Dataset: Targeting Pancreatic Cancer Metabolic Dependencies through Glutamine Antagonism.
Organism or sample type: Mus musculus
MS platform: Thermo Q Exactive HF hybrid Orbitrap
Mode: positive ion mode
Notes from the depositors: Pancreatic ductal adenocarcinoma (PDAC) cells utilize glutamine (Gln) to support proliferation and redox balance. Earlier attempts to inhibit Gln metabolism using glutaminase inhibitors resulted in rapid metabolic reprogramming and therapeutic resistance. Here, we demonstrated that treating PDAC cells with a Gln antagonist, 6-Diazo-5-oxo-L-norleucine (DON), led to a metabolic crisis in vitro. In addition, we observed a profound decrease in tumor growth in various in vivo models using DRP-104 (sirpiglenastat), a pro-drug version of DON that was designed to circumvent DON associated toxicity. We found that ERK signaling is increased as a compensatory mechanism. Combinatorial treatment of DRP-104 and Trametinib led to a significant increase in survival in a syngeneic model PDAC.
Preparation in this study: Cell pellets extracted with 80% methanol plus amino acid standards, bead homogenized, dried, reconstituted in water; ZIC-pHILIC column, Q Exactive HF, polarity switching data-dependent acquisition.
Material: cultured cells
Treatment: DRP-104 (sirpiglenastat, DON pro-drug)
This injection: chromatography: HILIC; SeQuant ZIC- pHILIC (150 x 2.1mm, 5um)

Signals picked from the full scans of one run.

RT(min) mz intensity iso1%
0.16 171.149 4.5e6 5
0.16 310.258 2.9e6 7
0.16 199.180 6.4e5 8
0.16 112.051 3.4e5 -
0.18 354.285 3.3e7 19
0.18 450.233 2.7e6 15
0.18 103.076 1.3e6 -
0.18 455.188 1.1e6 -
0.18 112.062 8.5e5 -
0.18 163.133 8.0e5 3
0.18 225.196 5.8e5 -
0.18 364.268 5.4e5 15
0.18 228.232 5.4e5 9
0.18 282.191 5.4e5 -
0.18 347.242 4.8e5 -
0.18 207.159 4.6e5 7
0.18 369.224 4.4e5 -
0.18 279.093 3.7e5 17
0.18 151.096 3.3e5 -
0.22 114.092 1.4e6 4
0.25 123.055 8.5e5 3
0.41 213.098 1.0e6 -
0.72 233.915 4.9e5 -
0.74 213.098 1.3e6 -
0.74 235.913 4.4e5 -
1.14 213.098 1.3e6 -
1.67 213.098 1.5e6 -
1.69 168.069 1.2e6 -
1.80 234.077 5.2e6 6
1.80 213.098 1.5e6 -
1.80 445.164 6.8e5 -
1.87 250.051 1.2e6 -
2.07 213.098 1.5e6 -
2.16 213.098 2.7e6 7
2.16 214.091 1.6e6 5
2.20 339.289 1.3e6 17
2.23 790.557 1.0e6 45
2.23 627.533 7.6e5 47
2.23 603.533 5.0e5 51
2.23 629.549 4.9e5 45
